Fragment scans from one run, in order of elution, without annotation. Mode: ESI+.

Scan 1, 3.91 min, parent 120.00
Peak: 50.015 / 264
Peak: 51.023 / 198
Peak: 53.003 / 175
Peak: 53.039 / 348
Peak: 55.018 / 200
Peak: 55.055 / 807
Peak: 58.029 / 729
Peak: 59.049 / 146
Peak: 62.990 / 137
Peak: 65.039 / 485
Peak: 67.054 / 484
Peak: 69.034 / 259
Peak: 69.070 / 261
Peak: 79.059 / 659
Peak: 81.077 / 418
Peak: 91.059 / 626
Peak: 93.074 / 154
Peak: 95.053 / 407
Peak: 95.090 / 144
Peak: 100.079 / 999
Peak: 105.046 / 306
Peak: 105.071 / 142

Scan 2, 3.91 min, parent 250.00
Peak: 51.023 / 350
Peak: 53.039 / 349
Peak: 55.055 / 701
Peak: 57.070 / 999
Peak: 65.039 / 490
Peak: 67.054 / 405
Peak: 69.070 / 740
Peak: 71.086 / 483
Peak: 75.025 / 569
Peak: 79.059 / 434
Peak: 81.077 / 494
Peak: 83.093 / 606
Peak: 91.059 / 965
Peak: 95.053 / 448
Peak: 95.090 / 541
Peak: 105.071 / 523
Peak: 109.101 / 373
Peak: 115.054 / 669
Peak: 119.086 / 343
Peak: 128.062 / 427
Peak: 174.962 / 390
Peak: 225.043 / 453

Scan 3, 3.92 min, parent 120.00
Peak: 50.015 / 312
Peak: 51.023 / 220
Peak: 53.003 / 178
Peak: 53.039 / 388
Peak: 55.018 / 214
Peak: 55.055 / 788
Peak: 57.034 / 132
Peak: 58.029 / 687
Peak: 59.049 / 129
Peak: 62.990 / 125
Peak: 65.039 / 478
Peak: 67.054 / 452
Peak: 69.034 / 257
Peak: 69.070 / 303
Peak: 79.059 / 740
Peak: 81.077 / 420
Peak: 91.059 / 676
Peak: 95.053 / 397
Peak: 95.090 / 156
Peak: 100.079 / 999
Peak: 105.046 / 273
Peak: 105.071 / 149

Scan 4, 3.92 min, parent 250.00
Peak: 53.039 / 391
Peak: 55.055 / 763
Peak: 57.070 / 908
Peak: 65.039 / 611
Peak: 67.054 / 477
Peak: 69.070 / 736
Peak: 71.086 / 503
Peak: 75.025 / 623
Peak: 79.059 / 516
Peak: 81.077 / 610
Peak: 83.093 / 644
Peak: 91.059 / 999
Peak: 95.053 / 467
Peak: 95.090 / 612
Peak: 105.071 / 503
Peak: 109.101 / 403
Peak: 115.054 / 676
Peak: 119.086 / 401
Peak: 128.062 / 504
Peak: 149.023 / 333
Peak: 174.961 / 384
Peak: 225.043 / 436

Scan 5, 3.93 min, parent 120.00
Peak: 50.015 / 317
Peak: 51.023 / 275
Peak: 53.003 / 157
Peak: 53.039 / 368
Peak: 55.018 / 219
Peak: 55.055 / 909
Peak: 57.034 / 151
Peak: 58.029 / 685
Peak: 59.049 / 132
Peak: 65.039 / 493
Peak: 67.054 / 496
Peak: 69.034 / 269
Peak: 69.070 / 279
Peak: 79.059 / 769
Peak: 81.077 / 404
Peak: 91.059 / 685
Peak: 93.074 / 170
Peak: 95.053 / 440
Peak: 95.090 / 153
Peak: 100.079 / 999
Peak: 105.046 / 341
Peak: 105.071 / 152

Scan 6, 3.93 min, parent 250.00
Peak: 53.039 / 364
Peak: 55.055 / 657
Peak: 57.070 / 999
Peak: 65.039 / 503
Peak: 67.054 / 439
Peak: 69.070 / 734
Peak: 71.086 / 496
Peak: 75.025 / 485
Peak: 79.059 / 407
Peak: 81.077 / 558
Peak: 83.093 / 535
Peak: 91.059 / 969
Peak: 93.074 / 316
Peak: 95.053 / 423
Peak: 95.090 / 608
Peak: 105.071 / 474
Peak: 107.087 / 326
Peak: 109.101 / 401
Peak: 115.054 / 666
Peak: 119.086 / 401
Peak: 128.062 / 388
Peak: 225.043 / 394

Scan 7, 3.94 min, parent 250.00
Peak: 62.982 / 193
Peak: 71.940 / 72
Peak: 78.960 / 99
Peak: 104.993 / 999
Peak: 120.966 / 68
Peak: 128.953 / 147
Peak: 131.961 / 43
Peak: 142.939 / 74
Peak: 144.927 / 54
Peak: 149.972 / 156
Peak: 164.920 / 579
Peak: 180.894 / 196
Peak: 196.868 / 78

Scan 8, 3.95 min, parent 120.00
Peak: 51.023 / 208
Peak: 53.039 / 278
Peak: 55.055 / 402
Peak: 58.029 / 517
Peak: 58.065 / 715
Peak: 59.073 / 476
Peak: 60.045 / 999
Peak: 62.982 / 380
Peak: 63.929 / 799
Peak: 65.039 / 208
Peak: 65.926 / 519
Peak: 67.054 / 307
Peak: 67.924 / 339
Peak: 79.059 / 290
Peak: 81.077 / 283
Peak: 90.921 / 359
Peak: 91.059 / 333
Peak: 91.929 / 332
Peak: 97.961 / 229
Peak: 100.079 / 838
Peak: 106.948 / 432
Peak: 118.086 / 358

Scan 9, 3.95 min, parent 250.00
Peak: 62.982 / 248
Peak: 65.039 / 44
Peak: 78.960 / 118
Peak: 79.059 / 41
Peak: 91.059 / 67
Peak: 94.934 / 51
Peak: 95.053 / 43
Peak: 104.993 / 999
Peak: 115.054 / 46
Peak: 120.966 / 91
Peak: 128.953 / 173
Peak: 142.939 / 81
Peak: 144.927 / 54
Peak: 164.920 / 665
Peak: 180.894 / 252
Peak: 196.868 / 92

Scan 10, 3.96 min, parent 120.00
Peak: 53.039 / 182
Peak: 55.055 / 306
Peak: 58.029 / 402
Peak: 58.065 / 551
Peak: 59.073 / 298
Peak: 60.045 / 999
Peak: 62.982 / 239
Peak: 63.929 / 390
Peak: 65.039 / 162
Peak: 65.926 / 246
Peak: 67.054 / 245
Peak: 67.924 / 155
Peak: 69.034 / 202
Peak: 79.059 / 265
Peak: 81.077 / 225
Peak: 90.921 / 213
Peak: 91.059 / 212
Peak: 91.929 / 181
Peak: 95.053 / 180
Peak: 100.079 / 776
Peak: 106.948 / 311
Peak: 118.086 / 214

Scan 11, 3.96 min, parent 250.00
Peak: 62.982 / 253
Peak: 65.039 / 41
Peak: 78.960 / 125
Peak: 91.059 / 72
Peak: 94.934 / 48
Peak: 95.053 / 44
Peak: 104.993 / 999
Peak: 115.054 / 42
Peak: 120.966 / 90
Peak: 128.953 / 183
Peak: 142.939 / 86
Peak: 144.928 / 70
Peak: 164.920 / 727
Peak: 180.894 / 274
Peak: 196.868 / 117

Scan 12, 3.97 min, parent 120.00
Peak: 53.039 / 133
Peak: 55.055 / 270
Peak: 58.029 / 437
Peak: 58.065 / 386
Peak: 59.073 / 248
Peak: 60.045 / 999
Peak: 62.982 / 194
Peak: 63.929 / 282
Peak: 65.039 / 137
Peak: 65.926 / 144
Peak: 67.054 / 195
Peak: 69.034 / 159
Peak: 75.997 / 138
Peak: 79.059 / 217
Peak: 81.077 / 151
Peak: 90.921 / 226
Peak: 91.059 / 224
Peak: 91.929 / 206
Peak: 96.049 / 130
Peak: 100.079 / 764
Peak: 106.948 / 256
Peak: 118.086 / 184

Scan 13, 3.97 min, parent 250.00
Peak: 53.039 / 47
Peak: 62.982 / 265
Peak: 65.039 / 63
Peak: 67.054 / 41
Peak: 78.960 / 146
Peak: 79.059 / 53
Peak: 81.077 / 48
Peak: 91.059 / 94
Peak: 93.074 / 43
Peak: 94.934 / 56
Peak: 95.053 / 56
Peak: 95.090 / 52
Peak: 104.993 / 999
Peak: 115.054 / 63
Peak: 120.966 / 95
Peak: 128.953 / 202
Peak: 142.939 / 91
Peak: 144.927 / 75
Peak: 164.920 / 761
Peak: 180.894 / 285
Peak: 196.868 / 135

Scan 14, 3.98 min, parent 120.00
Peak: 53.039 / 104
Peak: 55.055 / 272
Peak: 58.029 / 377
Peak: 58.065 / 372
Peak: 59.073 / 220
Peak: 60.045 / 999
Peak: 62.982 / 142
Peak: 63.929 / 201
Peak: 65.926 / 107
Peak: 67.054 / 175
Peak: 69.034 / 143
Peak: 75.997 / 156
Peak: 79.059 / 187
Peak: 81.077 / 147
Peak: 90.921 / 203
Peak: 91.059 / 200
Peak: 91.929 / 196
Peak: 95.053 / 117
Peak: 96.049 / 104
Peak: 100.079 / 747
Peak: 106.948 / 219
Peak: 118.086 / 161

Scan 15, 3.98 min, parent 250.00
Peak: 62.982 / 260
Peak: 65.039 / 60
Peak: 67.054 / 40
Peak: 78.960 / 150
Peak: 79.059 / 66
Peak: 81.077 / 41
Peak: 91.059 / 95
Peak: 93.074 / 48
Peak: 94.934 / 60
Peak: 95.053 / 57
Peak: 95.090 / 53
Peak: 104.993 / 999
Peak: 115.054 / 55
Peak: 120.966 / 95
Peak: 128.953 / 201
Peak: 142.939 / 91
Peak: 144.928 / 77
Peak: 156.948 / 47
Peak: 164.920 / 779
Peak: 180.894 / 311
Peak: 196.868 / 139

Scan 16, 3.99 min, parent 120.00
Peak: 53.039 / 105
Peak: 55.055 / 223
Peak: 58.029 / 378
Peak: 58.065 / 401
Peak: 59.073 / 262
Peak: 60.045 / 999
Peak: 62.982 / 110
Peak: 63.929 / 157
Peak: 65.039 / 109
Peak: 65.926 / 111
Peak: 67.054 / 178
Peak: 69.034 / 138
Peak: 75.997 / 130
Peak: 79.059 / 211
Peak: 81.077 / 138
Peak: 90.921 / 188
Peak: 91.059 / 177
Peak: 91.929 / 185
Peak: 95.053 / 105
Peak: 100.079 / 732
Peak: 106.948 / 239
Peak: 118.086 / 179

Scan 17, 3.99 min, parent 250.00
Peak: 53.039 / 58
Peak: 55.055 / 56
Peak: 62.982 / 278
Peak: 65.039 / 86
Peak: 67.054 / 63
Peak: 78.960 / 161
Peak: 79.059 / 74
Peak: 81.077 / 66
Peak: 91.059 / 125
Peak: 93.074 / 65
Peak: 94.934 / 84
Peak: 95.053 / 79
Peak: 95.090 / 68
Peak: 104.993 / 999
Peak: 115.054 / 77
Peak: 120.966 / 100
Peak: 128.953 / 195
Peak: 142.939 / 99
Peak: 144.927 / 83
Peak: 164.920 / 812
Peak: 180.894 / 331
Peak: 196.868 / 158

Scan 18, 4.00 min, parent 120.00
Peak: 51.023 / 79
Peak: 53.039 / 104
Peak: 55.055 / 203
Peak: 56.050 / 80
Peak: 58.029 / 351
Peak: 58.065 / 414
Peak: 59.073 / 284
Peak: 60.045 / 999
Peak: 63.929 / 125
Peak: 65.039 / 97
Peak: 67.054 / 159
Peak: 69.034 / 143
Peak: 75.997 / 112
Peak: 79.059 / 161
Peak: 81.077 / 121
Peak: 90.921 / 193
Peak: 91.059 / 134
Peak: 91.929 / 192
Peak: 96.049 / 103
Peak: 100.079 / 693
Peak: 106.948 / 225
Peak: 118.086 / 214

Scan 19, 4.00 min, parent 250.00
Peak: 53.039 / 70
Peak: 62.982 / 273
Peak: 65.039 / 95
Peak: 67.054 / 71
Peak: 78.960 / 175
Peak: 79.059 / 84
Peak: 81.077 / 71
Peak: 91.059 / 145
Peak: 93.074 / 79
Peak: 94.934 / 87
Peak: 95.053 / 98
Peak: 95.090 / 77
Peak: 104.993 / 999
Peak: 115.054 / 80
Peak: 119.019 / 70
Peak: 120.966 / 106
Peak: 128.953 / 190
Peak: 142.939 / 127
Peak: 144.927 / 94
Peak: 164.921 / 814
Peak: 180.894 / 365
Peak: 196.868 / 202

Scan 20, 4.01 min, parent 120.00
Peak: 53.039 / 107
Peak: 55.055 / 240
Peak: 58.029 / 383
Peak: 58.065 / 454
Peak: 59.073 / 316
Peak: 60.045 / 999
Peak: 63.929 / 143
Peak: 65.039 / 91
Peak: 65.926 / 82
Peak: 67.054 / 153
Peak: 69.034 / 156
Peak: 75.997 / 140
Peak: 79.059 / 163
Peak: 81.077 / 122
Peak: 90.921 / 249
Peak: 91.059 / 150
Peak: 91.929 / 223
Peak: 95.053 / 105
Peak: 96.049 / 97
Peak: 100.079 / 741
Peak: 106.948 / 295
Peak: 118.086 / 273

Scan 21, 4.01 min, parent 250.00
Peak: 53.039 / 99
Peak: 62.982 / 288
Peak: 65.039 / 133
Peak: 78.960 / 179
Peak: 79.059 / 127
Peak: 81.077 / 104
Peak: 91.059 / 213
Peak: 93.074 / 110
Peak: 95.053 / 114
Peak: 95.090 / 119
Peak: 104.994 / 999
Peak: 115.054 / 117
Peak: 119.019 / 297
Peak: 120.966 / 121
Peak: 128.953 / 205
Peak: 137.029 / 114
Peak: 142.939 / 130
Peak: 144.928 / 108
Peak: 160.045 / 123
Peak: 164.921 / 844
Peak: 180.894 / 447
Peak: 196.868 / 246

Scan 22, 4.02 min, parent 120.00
Peak: 53.039 / 97
Peak: 55.055 / 191
Peak: 58.029 / 295
Peak: 58.065 / 623
Peak: 59.073 / 402
Peak: 60.045 / 999
Peak: 63.929 / 127
Peak: 67.054 / 141
Peak: 69.034 / 133
Peak: 75.997 / 108
Peak: 79.059 / 148
Peak: 81.077 / 111
Peak: 88.943 / 91
Peak: 90.921 / 249
Peak: 91.059 / 122
Peak: 91.929 / 202
Peak: 95.053 / 84
Peak: 96.049 / 103
Peak: 100.079 / 599
Peak: 101.011 / 153
Peak: 106.948 / 306
Peak: 118.086 / 324

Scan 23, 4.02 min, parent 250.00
Peak: 62.929 / 143
Peak: 62.982 / 273
Peak: 65.039 / 169
Peak: 78.960 / 163
Peak: 79.059 / 166
Peak: 81.077 / 138
Peak: 91.059 / 276
Peak: 93.074 / 144
Peak: 95.053 / 162
Peak: 95.090 / 135
Peak: 101.011 / 148
Peak: 104.993 / 999
Peak: 115.054 / 152
Peak: 119.019 / 715
Peak: 128.953 / 157
Peak: 137.029 / 336
Peak: 142.035 / 156
Peak: 142.939 / 134
Peak: 160.045 / 318
Peak: 164.920 / 741
Peak: 180.894 / 434
Peak: 196.868 / 259

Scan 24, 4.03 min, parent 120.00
Peak: 53.039 / 78
Peak: 55.055 / 182
Peak: 58.029 / 270
Peak: 58.065 / 657
Peak: 59.073 / 437
Peak: 60.045 / 999
Peak: 63.929 / 93
Peak: 65.039 / 77
Peak: 67.054 / 134
Peak: 69.034 / 118
Peak: 75.997 / 83
Peak: 79.059 / 115
Peak: 81.077 / 93
Peak: 88.943 / 90
Peak: 90.921 / 248
Peak: 91.059 / 117
Peak: 91.929 / 218
Peak: 96.049 / 105
Peak: 100.079 / 528
Peak: 101.011 / 178
Peak: 106.948 / 333
Peak: 118.086 / 343

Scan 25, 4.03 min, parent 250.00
Peak: 62.982 / 144
Peak: 65.039 / 160
Peak: 79.059 / 143
Peak: 81.077 / 135
Peak: 91.059 / 234
Peak: 95.053 / 150
Peak: 95.090 / 142
Peak: 101.011 / 193
Peak: 104.994 / 619
Peak: 115.054 / 150
Peak: 118.035 / 143
Peak: 119.019 / 999
Peak: 121.016 / 140
Peak: 136.045 / 145
Peak: 137.029 / 460
Peak: 142.035 / 234
Peak: 160.045 / 469
Peak: 164.921 / 399
Peak: 178.056 / 202
Peak: 179.040 / 179
Peak: 180.894 / 252
Peak: 196.868 / 199

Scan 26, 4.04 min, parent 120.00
Peak: 53.039 / 79
Peak: 55.055 / 166
Peak: 58.029 / 249
Peak: 58.065 / 657
Peak: 59.073 / 402
Peak: 60.045 / 999
Peak: 63.929 / 109
Peak: 65.039 / 83
Peak: 67.054 / 135
Peak: 69.034 / 98
Peak: 75.997 / 98
Peak: 79.059 / 115
Peak: 81.077 / 87
Peak: 88.943 / 98
Peak: 90.921 / 212
Peak: 91.059 / 111
Peak: 91.929 / 221
Peak: 96.049 / 82
Peak: 100.079 / 500
Peak: 101.011 / 243
Peak: 106.948 / 297
Peak: 118.086 / 284

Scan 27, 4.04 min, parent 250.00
Peak: 65.039 / 130
Peak: 81.077 / 99
Peak: 91.059 / 188
Peak: 93.074 / 105
Peak: 95.053 / 106
Peak: 95.090 / 101
Peak: 101.011 / 196
Peak: 104.994 / 302
Peak: 115.054 / 104
Peak: 118.035 / 140
Peak: 119.019 / 999
Peak: 120.020 / 114
Peak: 121.017 / 138
Peak: 136.045 / 145
Peak: 137.030 / 484
Peak: 142.035 / 224
Peak: 160.045 / 499
Peak: 164.921 / 186
Peak: 178.056 / 197
Peak: 179.040 / 179
Peak: 180.894 / 112
Peak: 196.868 / 110

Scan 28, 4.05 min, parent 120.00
Peak: 55.055 / 153
Peak: 56.050 / 72
Peak: 58.029 / 227
Peak: 58.065 / 472
Peak: 59.073 / 320
Peak: 60.045 / 999
Peak: 63.929 / 105
Peak: 65.039 / 81
Peak: 67.054 / 110
Peak: 69.034 / 113
Peak: 75.997 / 78
Peak: 79.059 / 105
Peak: 81.077 / 87
Peak: 88.943 / 81
Peak: 90.921 / 226
Peak: 91.059 / 114
Peak: 91.929 / 210
Peak: 96.049 / 110
Peak: 100.079 / 488
Peak: 101.011 / 276
Peak: 106.948 / 278
Peak: 118.086 / 268

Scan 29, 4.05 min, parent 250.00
Peak: 59.061 / 105
Peak: 65.039 / 109
Peak: 79.059 / 88
Peak: 91.059 / 164
Peak: 95.053 / 99
Peak: 95.090 / 92
Peak: 101.011 / 198
Peak: 104.994 / 196
Peak: 115.054 / 95
Peak: 118.035 / 165
Peak: 119.019 / 999
Peak: 120.019 / 116
Peak: 121.016 / 145
Peak: 136.046 / 167
Peak: 137.029 / 522
Peak: 142.035 / 263
Peak: 160.045 / 539
Peak: 161.030 / 88
Peak: 164.921 / 92
Peak: 178.056 / 240
Peak: 179.040 / 188
Peak: 219.020 / 111

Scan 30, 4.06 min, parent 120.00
Peak: 53.039 / 72
Peak: 55.055 / 158
Peak: 56.050 / 66
Peak: 58.029 / 219
Peak: 58.065 / 468
Peak: 59.073 / 297
Peak: 60.045 / 999
Peak: 63.929 / 95
Peak: 67.054 / 115
Peak: 69.034 / 102
Peak: 79.059 / 115
Peak: 81.077 / 80
Peak: 88.943 / 79
Peak: 90.921 / 204
Peak: 91.059 / 111
Peak: 91.929 / 168
Peak: 95.053 / 68
Peak: 96.049 / 100
Peak: 100.079 / 443
Peak: 101.011 / 292
Peak: 106.948 / 277
Peak: 118.086 / 208

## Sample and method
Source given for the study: Air samples (PM2.5)
Acquired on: Q Exactive HF-X
Run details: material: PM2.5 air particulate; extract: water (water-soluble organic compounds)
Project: MCOH LC-Orbitrap HRMS ESI+ WSOC Dataset
